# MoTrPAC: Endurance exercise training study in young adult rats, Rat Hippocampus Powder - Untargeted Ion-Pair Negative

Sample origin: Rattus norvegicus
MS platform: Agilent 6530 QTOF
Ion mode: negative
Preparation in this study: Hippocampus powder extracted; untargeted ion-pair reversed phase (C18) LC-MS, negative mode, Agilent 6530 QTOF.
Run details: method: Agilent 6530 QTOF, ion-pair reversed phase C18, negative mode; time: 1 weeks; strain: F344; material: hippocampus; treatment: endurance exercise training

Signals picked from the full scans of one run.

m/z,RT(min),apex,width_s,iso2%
804.224,16.28,3.4e3,7,-
889.202,16.28,2.4e3,7,-
546.316,16.28,2.4e3,7,-
974.179,16.28,2.0e3,8,-
1144.132,16.28,1.9e3,5,-
1059.158,16.28,1.8e3,9,-
634.269,16.30,4.1e3,7,-
719.246,16.30,3.5e3,7,-
486.876,16.32,2.9e3,38,-
435.288,16.32,1.5e3,7,-
934.539,16.32,1.1e3,12,-
882.513,16.33,1.1e3,18,-
569.356,16.37,1.5e3,13,-
444.315,16.38,2.1e3,8,-
492.319,16.38,1.8e3,20,-
490.334,16.38,1.3e3,8,-
854.516,16.38,1.1e3,13,-
1049.012,16.40,2.9e3,5,-
915.531,16.40,1.1e3,15,-
846.520,16.40,1.1e3,15,-
953.041,16.42,1.8e3,60,-
443.249,16.42,1.3e3,7,-
506.242,16.42,1.2e3,6,-
869.566,16.42,1.2e3,10,-
1060.000,16.42,1.1e3,8,-
401.899,16.43,2.8e3,50,-
467.287,16.43,1.6e3,7,-
209.949,16.45,2.7e3,9,-
889.522,16.45,2.1e3,20,-
307.264,16.45,1.6e3,8,-
913.580,16.45,1.4e3,6,-
868.064,16.47,1.7e3,44,-
886.557,16.47,1.2e3,24,-
827.495,16.47,1.2e3,9,-
859.511,16.47,1.1e3,24,-
571.854,16.50,4.7e3,63,-
861.506,16.50,3.1e3,7,16
269.250,16.50,2.0e3,6,-
810.493,16.50,1.3e3,26,-
580.340,16.50,1.2e3,6,-
812.506,16.50,1.2e3,36,-
1094.011,16.52,1.8e3,6,-
1115.502,16.53,4.4e3,9,-
1094.016,16.53,2.0e3,9,-
888.564,16.53,1.3e3,45,-
1136.503,16.53,1.2e3,11,-
828.505,16.53,1.2e3,37,-
794.586,16.53,1.2e3,17,-
316.922,16.55,2.0e3,48,-
748.486,16.55,1.5e3,14,-
1040.214,16.55,1.4e3,7,-
1157.991,16.57,1.8e3,11,-
527.312,16.57,1.2e3,8,-
719.247,16.57,1.2e3,4,-
826.492,16.58,1.9e3,27,-
396.146,16.60,1.2e3,14,-
850.538,16.62,1.4e3,18,-
824.602,16.63,1.6e3,30,-
572.313,16.65,1.4e3,11,-
819.590,16.67,1.9e3,14,-
283.264,16.68,1.1e3,20,-
963.490,16.70,1.2e3,27,-
417.322,16.72,3.5e3,8,-
852.504,16.72,1.4e3,48,-
545.283,16.72,1.3e3,17,-
962.541,16.72,1.1e3,21,-
907.536,16.73,3.4e3,18,25
835.514,16.73,1.8e3,14,39
556.980,16.73,1.2e3,29,-
904.548,16.75,1.6e3,26,-
891.535,16.77,1.9e3,38,-
879.520,16.77,1.6e3,37,-
854.513,16.77,1.2e3,9,-
820.593,16.78,1.3e3,19,-
765.500,16.78,1.2e3,7,-
544.282,16.80,2.7e3,20,-
458.331,16.80,2.2e3,6,-
961.533,16.80,1.7e3,38,-
832.535,16.80,1.1e3,21,-
589.394,16.80,1.1e3,9,-
933.542,16.82,1.8e3,48,-
889.563,16.82,1.2e3,8,-
886.571,16.83,1.7e3,25,-
1019.492,16.85,1.2e3,31,-
1083.527,16.87,2.2e3,11,-
774.587,16.87,1.6e3,44,-
878.560,16.87,1.4e3,8,-
1094.017,16.87,1.2e3,12,-
819.577,16.88,2.9e3,30,-
736.520,16.88,1.8e3,24,-
928.535,16.88,1.6e3,30,-
879.529,16.88,1.4e3,8,-
566.101,16.88,1.2e3,24,-
930.561,16.88,1.1e3,11,-
957.638,16.90,1.6e3,14,-
613.383,16.90,1.3e3,8,-
899.532,16.90,1.1e3,26,-
1083.023,16.92,2.2e3,11,-
915.529,16.92,1.7e3,13,-
1054.230,16.93,2.5e3,6,-
